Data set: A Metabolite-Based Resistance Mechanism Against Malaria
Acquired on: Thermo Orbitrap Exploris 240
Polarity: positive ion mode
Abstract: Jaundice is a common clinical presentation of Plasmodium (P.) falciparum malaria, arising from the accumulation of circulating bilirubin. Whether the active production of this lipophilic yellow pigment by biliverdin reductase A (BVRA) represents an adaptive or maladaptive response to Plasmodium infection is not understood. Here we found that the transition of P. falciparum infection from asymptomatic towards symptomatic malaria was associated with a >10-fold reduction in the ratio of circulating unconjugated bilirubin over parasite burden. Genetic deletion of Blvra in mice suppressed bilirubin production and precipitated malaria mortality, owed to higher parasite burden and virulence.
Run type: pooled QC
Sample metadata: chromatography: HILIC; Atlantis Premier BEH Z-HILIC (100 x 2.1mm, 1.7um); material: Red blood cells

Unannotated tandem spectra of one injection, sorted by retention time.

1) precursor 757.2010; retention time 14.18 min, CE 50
strong (>30%): 654.3627

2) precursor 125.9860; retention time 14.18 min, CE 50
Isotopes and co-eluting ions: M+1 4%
strong (>30%): 108.0440 84.9600 68.0087 80.0492 55.0440

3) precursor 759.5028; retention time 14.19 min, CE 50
strong (>30%): 706.4166 441.2791 630.1127 432.8695 450.1024 561.1018 528.5165 419.9211 460.1617 460.0820 719.9644 733.6912

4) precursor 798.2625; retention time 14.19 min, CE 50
strong (>30%): 798.4828 853.9962

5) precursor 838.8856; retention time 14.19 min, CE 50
strong (>30%): 110.0709 567.4794 509.6081 435.2634 619.3273 92.0136

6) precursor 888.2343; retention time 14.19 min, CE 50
strong (>30%): 110.0708 864.1626 182.8663 379.9236 452.8339

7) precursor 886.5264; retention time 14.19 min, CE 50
strong (>30%): 110.0715 316.0052 168.5606 805.8891

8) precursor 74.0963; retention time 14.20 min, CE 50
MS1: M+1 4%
strong (>30%): 74.0964
medium (5-30%): 46.0651

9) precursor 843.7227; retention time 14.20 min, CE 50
strong (>30%): 585.1593

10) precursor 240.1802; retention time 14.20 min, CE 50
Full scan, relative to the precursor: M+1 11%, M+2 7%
strong (>30%): 228.4226 192.0175 65.3639 94.4663 182.1269 180.0237

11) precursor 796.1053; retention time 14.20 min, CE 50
strong (>30%): 110.0714 84.0810 120.0803 141.1043 790.9652 196.0033 173.9158

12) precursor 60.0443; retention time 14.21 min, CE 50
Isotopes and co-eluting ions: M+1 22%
strong (>30%): 60.0443 43.0178
weak (<5%): 42.0337 44.7597

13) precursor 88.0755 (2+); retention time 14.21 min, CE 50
strong (>30%): 88.0757 70.0650
medium (5-30%): 43.0179 71.0492 83.6819 60.1401

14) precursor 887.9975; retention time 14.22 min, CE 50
strong (>30%): 110.0714 228.4184 213.5859 641.9151 106.8943 114.1812

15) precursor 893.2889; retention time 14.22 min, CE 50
strong (>30%): 1362.5216 3143.4578

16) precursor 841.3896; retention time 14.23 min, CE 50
strong (>30%): 654.3602 767.4465 768.4355 553.3114 466.2760 467.1909
medium (5-30%): 772.4289 538.2287 637.3375 742.4141 655.3554 400.1615 833.0983 749.4369 554.3003 839.7812 831.4417 638.8601

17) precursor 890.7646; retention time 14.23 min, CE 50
strong (>30%): 654.3588 767.4509 820.4817 553.3086 467.1890 772.4221 768.4554 417.2147 637.3367 724.3840
medium (5-30%): 538.2287 425.2211 747.3841 625.3507 441.1938 476.2583 513.2686 495.2406

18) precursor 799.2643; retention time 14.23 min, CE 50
strong (>30%): 750.9532

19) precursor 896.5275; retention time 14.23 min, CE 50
strong (>30%): 654.3657

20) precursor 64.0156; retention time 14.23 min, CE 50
strong (>30%): 50.9272 41.9215 58.5744

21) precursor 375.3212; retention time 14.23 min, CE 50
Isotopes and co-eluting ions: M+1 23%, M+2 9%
strong (>30%): 76.6887 177.6836 189.2039 148.6794

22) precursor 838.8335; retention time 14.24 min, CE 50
strong (>30%): 110.0714 345.8184 563.8760 286.1152 145.8376

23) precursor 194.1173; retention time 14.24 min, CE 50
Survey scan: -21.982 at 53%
strong (>30%): 135.0443 194.1170
medium (5-30%): 58.0650 107.0499

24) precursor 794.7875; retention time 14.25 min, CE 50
strong (>30%): 477.7464 426.1846

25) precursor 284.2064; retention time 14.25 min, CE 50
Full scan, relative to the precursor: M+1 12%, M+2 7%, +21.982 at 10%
strong (>30%): 73.1273 77.2501 144.3043 93.8784 70.7184

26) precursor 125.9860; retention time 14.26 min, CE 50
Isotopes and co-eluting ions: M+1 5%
strong (>30%): 108.0446 84.9596 90.1041 66.9126

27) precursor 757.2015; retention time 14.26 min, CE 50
strong (>30%): 749.0735

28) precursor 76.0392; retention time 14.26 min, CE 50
strong (>30%): 76.0396 43.9159 74.3240

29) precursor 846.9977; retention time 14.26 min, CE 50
strong (>30%): 683.1025

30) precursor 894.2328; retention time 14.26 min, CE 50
strong (>30%): 515.5387 819.0420 780.4150 858.8231

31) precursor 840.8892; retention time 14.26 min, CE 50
strong (>30%): 654.3561 767.4514 524.2499 467.1890 656.3760 820.4747 600.2753 485.2706

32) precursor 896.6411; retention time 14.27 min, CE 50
strong (>30%): 654.3583 740.9062 485.3456 509.7270

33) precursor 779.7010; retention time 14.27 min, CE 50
strong (>30%): 86.0965 84.0807 129.1026 124.0211 177.1427 727.1371 110.0717 675.4755 388.8120

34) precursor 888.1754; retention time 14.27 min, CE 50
strong (>30%): 110.0714 332.8395 244.6619

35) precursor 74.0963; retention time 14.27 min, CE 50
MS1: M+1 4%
strong (>30%): 74.0964
medium (5-30%): 46.0651

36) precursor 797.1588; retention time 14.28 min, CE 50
strong (>30%): 654.3602 767.4490 553.3127 656.3810 718.6545 696.3711

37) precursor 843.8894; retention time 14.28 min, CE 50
strong (>30%): 824.0984 739.4031 474.3672 498.2627

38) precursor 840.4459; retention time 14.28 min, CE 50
strong (>30%): 840.8476 840.1669 1473.0403

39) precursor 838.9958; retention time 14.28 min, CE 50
strong (>30%): 110.0714 278.0279 108.0052 405.0226 248.8603

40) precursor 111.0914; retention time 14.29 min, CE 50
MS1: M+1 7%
strong (>30%): 111.0916
medium (5-30%): 70.0651

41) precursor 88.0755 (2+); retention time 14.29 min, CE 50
strong (>30%): 88.0756 70.0650
medium (5-30%): 43.0179 175.2363 94.2916 50.9204 41.0847 159.7744 55.8558 71.0493 46.1287

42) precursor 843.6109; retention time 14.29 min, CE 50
strong (>30%): 746.9310

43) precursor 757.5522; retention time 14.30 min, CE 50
strong (>30%): 654.3539 574.3228

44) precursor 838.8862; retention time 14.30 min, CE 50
strong (>30%): 139.0894 125.3834 161.6950 734.3544

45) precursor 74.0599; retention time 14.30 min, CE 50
strong (>30%): 46.0651
medium (5-30%): 74.0602

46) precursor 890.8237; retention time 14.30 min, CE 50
strong (>30%): 767.4400 654.3587 828.4382 693.3831 880.4755 768.4442 467.1898 813.4194 857.4670 637.3325 594.3076 661.6962 635.3545

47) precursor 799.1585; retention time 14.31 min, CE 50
strong (>30%): 696.3622

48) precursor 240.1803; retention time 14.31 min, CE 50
strong (>30%): 228.4198 56.9948 98.3662 51.8312

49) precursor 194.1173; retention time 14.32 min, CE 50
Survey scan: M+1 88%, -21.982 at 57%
strong (>30%): 135.0442 194.1182 58.0652
medium (5-30%): 107.0494 86.9614

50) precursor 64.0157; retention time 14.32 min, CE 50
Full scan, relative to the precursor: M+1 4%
strong (>30%): 44.6572 55.5630

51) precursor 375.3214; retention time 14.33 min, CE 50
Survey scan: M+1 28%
strong (>30%): 336.6788 94.8936 325.7777 96.9706

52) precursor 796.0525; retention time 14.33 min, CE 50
strong (>30%): 110.0716 86.0966 197.4012

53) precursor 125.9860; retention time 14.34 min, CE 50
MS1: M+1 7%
strong (>30%): 108.0449 84.9599 108.5086 60.2929 96.5230 57.8862 47.3030 44.6198

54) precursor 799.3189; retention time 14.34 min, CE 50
strong (>30%): 3418.5107 3569.9224 1316.8680 1157.6093 2301.7651

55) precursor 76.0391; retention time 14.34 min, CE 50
strong (>30%): 54.6991 46.5521 46.5768

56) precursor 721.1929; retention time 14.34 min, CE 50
strong (>30%): 666.3928 634.4974

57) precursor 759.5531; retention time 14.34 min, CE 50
strong (>30%): 3123.5649 1066.5306 1587.8478

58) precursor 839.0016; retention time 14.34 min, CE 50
strong (>30%): 110.0711 120.0809

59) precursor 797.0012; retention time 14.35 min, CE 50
strong (>30%): 767.4478 654.3591 693.3844 467.1889 795.4080 649.3563
medium (5-30%): 554.2979

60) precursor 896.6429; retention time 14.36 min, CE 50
strong (>30%): 896.6464 604.5009

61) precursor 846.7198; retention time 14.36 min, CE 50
strong (>30%): 846.6684 1054.5532

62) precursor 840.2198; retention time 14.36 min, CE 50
strong (>30%): 110.0713 129.1022
medium (5-30%): 120.0807 257.1858

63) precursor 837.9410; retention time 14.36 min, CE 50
strong (>30%): 552.3233 524.5732 658.7891 477.7240 120.0809

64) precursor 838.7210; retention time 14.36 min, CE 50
strong (>30%): 408.9392 93.9914 675.3711 782.3038 397.8933 382.7564

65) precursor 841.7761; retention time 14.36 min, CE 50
strong (>30%): 767.4435 654.3607 772.9199 553.3079 772.4243 791.4122 768.4372 655.3645 441.1927 554.2864 486.2975
medium (5-30%): 636.8421 610.3044 545.2538

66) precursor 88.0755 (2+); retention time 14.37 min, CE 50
strong (>30%): 88.0756 70.0649
medium (5-30%): 43.0179 52.5799 58.1803 155.8859 76.0677

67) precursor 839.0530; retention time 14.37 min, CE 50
strong (>30%): 110.0717 120.0806 259.9330 171.9062

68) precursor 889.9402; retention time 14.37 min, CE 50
strong (>30%): 654.3624 837.4283 847.6769

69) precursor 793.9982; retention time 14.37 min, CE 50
strong (>30%): 707.1347 171.1782 133.0345 362.8997

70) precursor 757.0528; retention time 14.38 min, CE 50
strong (>30%): 671.6116 654.3666

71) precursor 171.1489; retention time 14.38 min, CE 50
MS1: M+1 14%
strong (>30%): 46.0652 72.0445 171.1512 89.0709 83.0858 55.0543
medium (5-30%): 153.0608 73.9487

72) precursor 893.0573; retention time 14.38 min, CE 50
strong (>30%): 767.4594 435.7188

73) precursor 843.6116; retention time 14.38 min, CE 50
strong (>30%): 599.3541 471.2485

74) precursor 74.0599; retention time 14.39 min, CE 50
strong (>30%): 46.0651
medium (5-30%): 74.0601
